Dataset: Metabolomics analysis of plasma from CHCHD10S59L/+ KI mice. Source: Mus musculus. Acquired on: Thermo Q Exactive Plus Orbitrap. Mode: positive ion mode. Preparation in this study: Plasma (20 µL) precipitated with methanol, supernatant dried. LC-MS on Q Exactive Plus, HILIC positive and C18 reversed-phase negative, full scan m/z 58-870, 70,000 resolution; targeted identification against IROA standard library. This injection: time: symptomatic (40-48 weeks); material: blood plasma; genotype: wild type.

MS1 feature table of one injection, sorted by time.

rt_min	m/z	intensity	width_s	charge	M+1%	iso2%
3.12	156.102	5.4e5	11	-	-	-
3.12	150.128	5.2e5	35	-	-	-
3.12	391.285	4.6e5	7	-	-	-
3.12	154.023	4.2e5	8	-	-	-
3.12	167.008	3.5e5	11	-	-	-
3.12	166.042	1.3e6	14	-	-	-
3.12	168.039	6.0e5	2	-	-	-
3.12	279.117	5.4e5	12	-	-	-
3.12	152.035	4.6e5	8	-	-	-
3.12	563.309	4.0e5	13	-	-	-
3.13	115.054	1.3e6	5	-	-	-
3.13	155.126	8.2e5	10	-	-	-
3.13	136.022	3.3e5	13	-	-	-
3.13	61.041	1.8e6	3	-	-	-
3.13	238.005	1.2e6	6	1	14	39
3.13	128.062	7.2e5	11	-	-	-
3.13	116.062	6.9e5	2	-	-	-
3.13	442.292	5.0e5	5	-	-	-
3.13	530.342	5.0e5	30	-	-	-
3.13	213.160	9.4e5	12	-	-	-
3.13	271.166	3.2e5	8	-	-	-
3.13	389.154	3.2e5	4	-	-	-
3.14	150.059	1.1e6	2	-	-	-
3.14	766.540	3.6e5	11	-	-	-
3.15	172.153	1.5e6	12	-	-	-
3.15	353.208	7.6e5	7	-	-	-
3.15	242.084	3.2e5	1	-	-	-
3.15	167.155	3.2e5	13	-	-	-
3.16	410.212	8.1e5	14	-	-	-
3.16	312.120	5.3e5	4	-	-	-
3.16	576.508	4.1e5	10	-	-	-
3.16	415.170	3.8e5	3	-	-	-
3.16	222.086	2.2e6	13	-	-	-
3.16	74.097	1.9e6	5	-	-	-
3.16	335.143	1.7e6	16	1	24	-
3.16	129.070	3.8e5	5	-	-	-
3.16	73.029	3.6e5	4	-	-	-
3.16	67.055	3.3e5	4	-	-	-
3.17	152.026	1.4e6	11	-	-	-
3.17	296.170	1.3e6	10	-	-	-
3.17	115.054	1.3e6	4	-	-	-
3.17	189.047	1.2e6	11	-	-	-
3.17	182.063	4.5e5	7	-	-	-
3.17	98.985	3.1e5	4	-	-	-
3.17	150.059	1.4e6	5	-	-	-
3.17	109.102	1.1e6	32	-	-	-
3.17	137.096	6.4e5	10	-	-	-
3.17	242.086	4.7e5	3	-	-	-
3.17	207.106	4.3e5	32	-	-	-
3.18	210.058	9.1e5	11	-	-	-
3.18	165.047	7.0e5	11	-	-	-
3.18	139.123	6.0e5	9	-	-	-
3.18	119.086	3.8e5	12	-	-	-
3.19	86.061	1.8e6	9	-	-	-
3.19	141.010	5.7e5	11	-	-	-
3.19	237.811	3.2e5	6	-	-	-
3.19	327.009	3.5e5	20	-	-	-
3.20	231.134	1.2e6	5	-	-	-
3.20	136.112	9.7e5	22	-	-	-
3.20	575.505	8.5e5	10	-	-	-
3.20	238.390	3.0e5	10	-	-	-
3.20	197.129	1.3e6	11	-	-	-
3.20	153.070	2.9e5	7	-	-	-
3.21	180.102	4.0e5	10	-	-	-
3.21	111.092	3.2e5	3	-	-	-
3.21	59.774	2.9e5	5	-	-	-
3.21	238.004	1.5e6	6	1	16	35
3.21	221.093	1.4e6	13	-	-	-
3.21	114.092	7.5e5	10	-	-	-
3.21	165.028	5.9e5	12	-	-	-
3.21	275.192	3.4e5	9	-	-	-
3.21	126.019	2.1e6	12	-	-	-
3.21	194.118	7.1e5	228	-	-	-
3.21	223.090	5.0e5	3	-	-	-
3.21	237.810	3.0e5	1	-	-	-
3.22	163.031	1.5e6	12	-	-	-
3.22	191.044	4.2e5	8	-	-	-
3.22	274.188	1.8e6	11	-	-	-
3.23	165.010	1.0e6	13	-	-	-
3.23	115.054	7.1e5	1	-	-	-
3.23	67.055	3.0e5	7	-	-	-
3.23	88.076	2.0e6	3	-	-	-
3.24	321.144	4.9e5	11	-	-	-
3.25	255.098	3.1e5	13	-	-	-
3.25	303.117	2.3e6	11	1	27	-
3.25	238.197	1.4e6	6	-	-	-
3.25	240.196	4.2e5	7	-	-	-
3.25	237.092	3.8e5	3	-	-	-
3.25	61.041	1.8e6	4	-	-	-
3.26	347.143	1.7e6	20	1	22	-
3.26	83.061	1.6e6	6	-	-	-
3.26	98.985	3.3e5	2	-	-	-
3.26	116.062	4.5e5	2	-	-	-
3.26	129.070	3.1e5	3	-	-	-
3.26	765.528	3.1e5	5	-	-	-
3.27	257.150	3.7e5	3	-	-	-
3.27	144.102	3.2e5	10	-	-	-
3.28	74.097	2.1e6	2	-	-	-
3.28	151.116	8.1e5	52	-	-	-
3.28	112.076	5.8e5	82	-	-	-
3.28	61.041	1.9e6	3	-	-	-
3.29	344.182	4.4e5	6	-	-	-
3.29	83.061	1.4e6	3	-	-	-
3.29	195.123	4.9e5	167	-	-	-
3.29	477.243	3.3e5	22	-	-	-
3.29	764.525	4.6e5	8	-	-	-
3.29	389.154	2.9e5	9	-	-	-
3.30	342.141	7.9e5	5	-	-	-
3.30	149.101	7.6e5	17	-	-	-
3.30	238.001	6.3e5	5	-	-	-
3.30	116.062	3.4e5	2	-	-	-
3.30	239.149	3.3e5	150	-	-	-
3.31	307.128	9.4e5	11	-	-	-
3.31	258.207	4.4e5	16	-	-	-
3.32	254.095	1.7e6	14	-	-	-
3.32	158.118	4.9e5	32	-	-	-
3.32	230.176	3.2e5	12	-	-	-
3.33	312.120	5.4e5	4	-	-	-
3.33	256.092	4.7e5	13	-	-	-
3.33	227.176	4.4e5	11	1	18	-
3.34	61.041	1.6e6	133	-	-	-
3.34	120.066	9.6e5	5	-	-	-
3.34	151.116	7.4e5	162	-	-	-
3.35	149.108	5.9e5	12	-	-	-
3.35	225.160	3.4e5	31	-	-	-
3.36	174.077	1.8e6	6	1	10	-
3.36	367.272	1.7e6	13	1	21	-
3.36	256.074	1.3e6	9	1	15	32
3.36	263.122	5.0e5	14	-	-	-
3.36	361.159	4.3e5	10	-	-	-
3.36	151.097	3.4e5	38	-	-	-
3.36	277.138	7.8e5	14	-	-	-
3.36	271.166	3.2e5	10	-	-	-
3.37	218.212	3.7e5	15	-	-	-
3.38	114.092	5.8e5	21	-	-	-
3.38	285.091	3.5e5	12	-	-	-
3.38	120.066	7.3e5	6	-	-	-
3.40	174.055	9.0e5	35	-	-	-
3.40	487.180	7.6e5	7	-	-	-
3.40	245.096	4.0e5	8	-	-	-
3.40	244.093	1.3e6	9	-	-	-
3.41	401.121	3.6e5	31	-	-	-
3.41	312.202	4.2e5	10	-	-	-
3.44	142.087	3.3e5	5	-	-	-
3.44	124.076	3.0e5	4	-	-	-
3.45	400.117	1.6e6	32	-	-	-
3.45	402.114	5.0e5	32	-	-	-
3.45	205.134	1.3e6	12	1	15	-
3.49	195.077	3.9e5	4	-	-	-
3.49	471.185	7.4e5	4	1	25	-
3.50	265.130	5.2e5	11	1	15	-
3.50	432.282	7.7e5	10	-	-	-
3.51	72.082	4.8e5	32	-	-	-
3.52	83.061	1.6e6	30	-	-	-
3.52	228.098	8.0e5	10	-	-	-
3.52	308.118	5.2e5	11	-	-	-
3.53	113.054	5.9e5	10	-	-	-
3.53	391.170	4.3e5	15	-	-	-
3.55	242.095	9.4e5	13	1	16	-
3.55	270.090	3.8e5	13	-	-	-
3.55	105.071	3.7e5	13	-	-	-
3.59	253.129	4.3e5	5	-	-	-
3.60	240.061	4.1e5	10	1	16	-
3.60	415.136	3.9e5	33	-	-	-
3.61	157.134	6.7e5	11	-	-	-
3.61	298.187	4.1e5	6	-	-	-
3.61	221.037	3.1e5	9	-	-	-
3.63	238.064	1.2e6	10	-	-	-
3.63	200.140	9.5e5	10	-	-	-
3.63	272.150	3.9e5	10	-	-	-
3.64	414.133	1.8e6	35	-	-	-
3.64	140.107	3.9e5	11	-	-	-
3.64	351.138	3.1e5	15	-	-	-
3.66	253.192	3.6e5	13	-	-	-
3.67	416.129	5.7e5	36	-	-	-
3.71	285.218	2.9e5	22	-	-	-
3.72	114.092	5.5e5	13	-	-	-
3.72	375.225	9.3e5	7	1	21	-
3.73	330.167	2.1e6	6	1	15	-
3.73	213.087	6.3e5	4	1	23	-
3.73	308.132	3.1e5	12	-	-	-
3.74	126.067	2.3e6	9	-	-	-
3.75	243.135	5.5e5	5	-	-	-
3.75	307.139	5.3e5	12	-	-	-
3.75	311.107	4.0e5	8	1	20	-
3.75	235.108	7.0e5	6	-	-	-
3.77	387.177	1.1e6	5	1	20	-
3.78	166.087	8.1e5	8	1	11	-
3.81	160.108	7.1e5	11	-	-	-
3.81	455.179	3.4e5	4	1	22	-
3.82	201.984	1.2e6	11	-	-	-
3.82	114.054	7.4e5	2	-	-	-
3.82	365.154	5.2e5	15	-	-	-
3.82	242.114	4.1e5	7	-	-	-
3.83	355.173	4.3e5	5	1	16	-
3.83	764.526	4.3e5	12	-	-	-
3.84	83.061	1.3e6	3	-	-	-
3.85	86.072	3.5e5	2	-	-	-
3.86	86.061	5.7e5	8	-	-	-
3.86	115.064	1.6e6	8	-	-	-
3.86	419.257	3.6e5	17	-	-	-
3.88	418.254	1.2e6	16	-	-	-
3.90	377.154	1.5e6	15	1	22	6
3.90	83.061	1.2e6	3	-	-	-
3.90	291.117	2.9e5	11	-	-	-
3.91	155.155	8.5e5	10	1	13	-
3.91	367.154	3.5e5	7	1	15	-
3.91	125.015	4.6e5	5	-	-	-
3.92	152.107	5.6e5	6	1	12	-
3.93	83.061	1.4e6	1	-	-	-
3.93	125.015	5.3e5	5	1	11	-
3.93	114.092	4.9e5	2	-	-	-
3.93	236.084	4.1e5	12	-	-	-
3.93	138.995	3.1e5	9	-	-	-
3.94	217.119	8.5e5	6	-	-	-
3.94	341.235	4.3e5	9	-	-	-
3.94	177.047	6.9e5	11	-	-	-
3.95	72.082	4.9e5	14	-	-	-
3.95	462.243	3.1e5	16	-	-	-
3.96	163.031	5.4e5	11	1	14	35
3.96	223.053	3.4e5	11	1	16	-
3.97	205.042	7.9e5	11	-	-	-
3.97	114.092	5.1e5	2	-	-	-
3.99	232.130	3.8e5	5	-	-	-
3.99	96.045	3.0e5	7	-	-	-
4.01	125.015	4.1e5	2	-	-	-
4.01	311.197	1.6e6	6	1	18	-
4.02	244.191	4.1e5	14	1	21	-
4.03	74.061	7.3e5	68	-	-	-
4.03	114.092	5.6e5	30	-	-	-
4.04	353.208	1.1e6	7	-	-	-
4.05	476.308	6.0e5	10	1	24	-
4.05	125.015	3.3e5	4	-	-	-
4.06	203.103	6.2e5	6	-	-	-
4.06	173.093	4.2e5	6	-	-	-
4.07	214.156	6.8e5	18	-	-	-
4.08	154.123	4.0e5	19	-	-	-
4.10	175.072	4.5e5	6	-	-	-
4.10	222.098	7.3e5	8	-	-	-
4.11	158.045	3.2e5	5	-	-	-
4.13	184.064	9.8e5	6	1	6	6
4.13	160.061	4.4e5	7	1	9	-
4.16	240.179	3.6e5	11	-	-	-
4.16	448.264	2.9e5	13	-	-	-
4.17	402.213	1.7e6	5	1	20	3
4.18	239.176	2.3e6	10	-	-	-
4.23	360.147	1.2e6	10	-	-	-
4.24	86.061	1.3e6	12	1	5	-
4.25	258.171	1.8e6	8	-	-	-
4.25	130.050	2.2e6	6	-	-	-
4.25	172.061	1.3e6	5	1	9	-
4.25	576.322	4.3e5	18	-	-	-
4.26	171.077	3.6e5	6	-	-	-
4.26	234.145	3.2e5	5	-	-	-
4.27	211.069	5.6e5	6	-	-	-
4.27	84.045	6.0e5	7	1	6	-
4.29	276.099	5.0e5	8	-	-	-
4.31	158.045	3.3e5	10	-	-	-
4.32	434.249	1.7e6	15	1	27	4
4.32	175.072	9.3e5	11	1	8	-
4.32	342.141	7.7e5	2	1	12	-
4.32	430.128	5.7e5	7	-	-	-
4.32	195.058	4.6e5	9	-	-	-
4.32	125.016	3.7e5	11	-	-	-
4.32	364.123	3.2e5	2	-	-	-
4.32	264.197	3.5e5	12	1	18	-
4.34	197.054	5.7e5	8	-	-	-
4.36	257.095	1.2e6	9	1	9	-
4.38	338.170	4.0e5	5	1	15	-
4.38	253.101	2.9e5	8	-	-	-
4.40	316.188	2.5e6	6	1	15	2
4.41	361.246	3.5e5	5	1	19	-
4.43	252.079	1.4e6	8	1	15	34
4.45	221.111	1.3e6	15	-	-	-
4.45	321.218	5.3e5	6	-	-	-
4.46	243.171	7.1e5	16	-	-	-
4.49	300.291	1.3e6	15	-	-	-
4.49	432.233	9.2e5	16	-	-	-
4.49	434.260	4.2e5	14	-	-	-
4.59	446.249	3.3e5	1	-	-	-
4.61	337.123	4.0e5	8	-	-	-
4.64	420.233	8.3e5	13	-	-	-
4.64	114.092	5.4e5	16	-	-	-
4.66	303.072	3.7e5	7	-	-	-
4.67	454.390	3.9e5	8	-	-	-
4.68	127.022	5.2e5	9	-	-	-
4.69	108.012	1.9e6	9	-	-	-
4.69	251.037	2.1e6	9	-	-	-
4.69	501.067	1.1e6	10	-	-	-
4.70	626.083	9.6e5	9	1	20	20
4.70	112.076	5.3e5	7	1	9	-
4.70	60.057	4.3e5	7	-	-	-
4.70	520.334	3.7e5	10	-	-	-
4.71	167.049	1.1e6	9	-	-	-
4.71	751.099	5.0e5	9	1	36	-
4.71	448.343	6.1e5	8	1	30	-
4.71	376.052	5.2e5	10	-	-	-
4.76	272.259	2.2e6	12	1	18	2
4.76	444.233	8.6e5	11	1	31	-
4.80	429.379	5.2e5	7	-	-	-
4.81	428.375	1.7e6	8	-	-	-
4.82	128.082	5.0e5	7	1	8	-
4.83	74.072	2.0e6	7	-	-	-
4.86	188.103	3.8e5	7	-	-	-
4.88	342.141	1.9e6	3	1	14	3
4.88	218.114	4.7e5	6	1	10	-
4.88	364.122	4.5e5	3	1	19	-
4.88	201.087	3.5e5	6	-	-	-
4.90	118.123	4.4e5	6	-	-	-
4.93	156.102	5.2e5	9	-	-	-
5.01	102.092	5.9e5	10	-	-	-
5.01	111.056	4.8e5	6	-	-	-
5.02	102.092	5.9e5	3	-	-	-
5.03	373.205	1.3e6	7	1	23	35
5.03	59.061	3.4e5	59	-	-	-
5.04	150.128	4.6e5	126	-	-	-
5.04	174.149	1.5e6	6	1	9	-
5.06	112.076	5.4e5	22	-	-	-
5.06	434.350	3.2e5	8	-	-	-
5.07	209.096	3.2e5	7	-	-	-
5.08	220.130	2.9e5	10	-	-	-
5.08	140.082	5.4e5	6	-	-	-
5.08	216.069	2.9e5	6	-	-	-
5.09	342.141	2.2e6	5	1	13	2
5.09	364.122	6.6e5	5	-	-	-
5.09	102.092	4.2e5	2	-	-	-
5.11	245.093	4.8e5	8	1	17	-
5.11	398.328	1.8e6	10	1	23	-
5.15	396.312	5.4e5	7	1	30	-
5.16	112.076	5.6e5	4	-	-	-
5.17	111.056	9.0e5	20	-	-	-
5.18	112.076	5.6e5	5	-	-	-
5.18	242.176	1.2e6	9	-	-	-
5.19	128.071	2.1e6	178	-	-	-
5.20	289.101	5.5e5	9	1	18	-
5.21	271.202	5.8e5	22	1	17	-
5.24	370.297	1.6e6	7	1	24	-
5.24	325.250	9.0e5	4	1	16	-
5.25	59.061	3.7e5	21	-	-	-
5.27	364.123	9.4e5	9	-	-	-
5.27	319.151	5.4e5	4	1	18	-
5.27	115.124	3.9e5	112	-	-	-
5.28	267.146	1.4e6	5	1	13	-
5.28	188.129	4.5e5	10	-	-	-
5.29	99.092	6.7e5	6	-	-	-
5.29	300.193	4.6e5	14	-	-	-
5.31	372.312	2.5e6	6	1	23	3
5.31	240.036	4.0e5	5	-	-	-
5.31	174.149	5.6e5	6	-	-	-
5.31	162.022	3.4e5	5	-	-	-
5.32	170.118	5.7e5	4	1	10	-
5.32	116.082	3.6e5	2	-	-	-
5.33	275.143	1.5e6	15	1	13	-
5.33	102.128	7.0e5	7	-	-	-
5.34	112.076	5.8e5	10	-	-	-
5.35	116.082	5.1e5	5	-	-	-
5.36	346.223	3.6e5	5	-	-	-
5.36	305.135	1.1e6	1	1	13	-
5.37	368.281	4.9e5	7	1	26	-
5.37	478.238	4.8e5	7	-	-	-
5.39	297.182	1.1e6	5	1	20	-
5.40	281.187	3.3e5	10	-	-	-
5.40	365.107	3.9e5	12	1	14	-
5.41	252.160	3.2e5	8	1	16	-
5.43	86.061	6.4e5	56	-	-	-
5.43	100.076	5.3e5	76	-	-	-
5.43	242.150	7.5e5	6	1	15	-
5.43	325.249	5.3e5	2	-	-	-
5.44	124.087	5.1e5	173	-	-	-
5.46	319.151	4.5e5	3	1	11	-
5.48	305.135	5.8e5	3	-	-	-
5.50	134.118	1.2e6	7	-	-	-
5.50	130.159	6.0e5	152	-	-	-
5.52	364.122	1.7e6	1	1	12	-
5.52	180.087	3.9e5	1	-	-	-
5.52	380.097	3.3e5	1	-	-	-
5.52	192.124	3.0e5	6	-	-	-
5.57	114.092	5.7e5	66	1	10	-
5.57	321.218	6.6e5	7	-	-	-
5.58	192.160	6.8e5	6	1	10	-
5.58	160.108	3.7e5	5	-	-	-
5.59	202.144	4.0e5	8	-	-	-
5.60	344.281	9.0e5	5	-	-	-
5.60	86.097	3.7e5	11	-	-	-
5.60	364.122	1.7e6	1	1	15	-
5.60	126.022	5.1e5	1	-	-	-
5.60	180.087	4.8e5	1	-	-	-
5.60	325.249	4.7e5	1	1	20	-
5.60	380.096	3.5e5	1	-	-	-
5.63	74.061	8.9e5	20	-	-	-
5.66	364.122	1.7e6	2	-	-	-
5.71	315.229	4.2e5	7	-	-	-
5.72	364.122	2.2e6	1	1	15	-
5.72	180.087	6.5e5	1	-	-	-
5.72	126.022	5.6e5	1	-	-	-
5.72	380.096	4.4e5	1	-	-	-
5.72	189.087	3.0e5	1	-	-	-
5.73	215.176	4.8e5	5	1	16	-
5.74	172.120	3.4e5	5	-	-	-
5.76	174.124	3.7e5	5	1	8	-
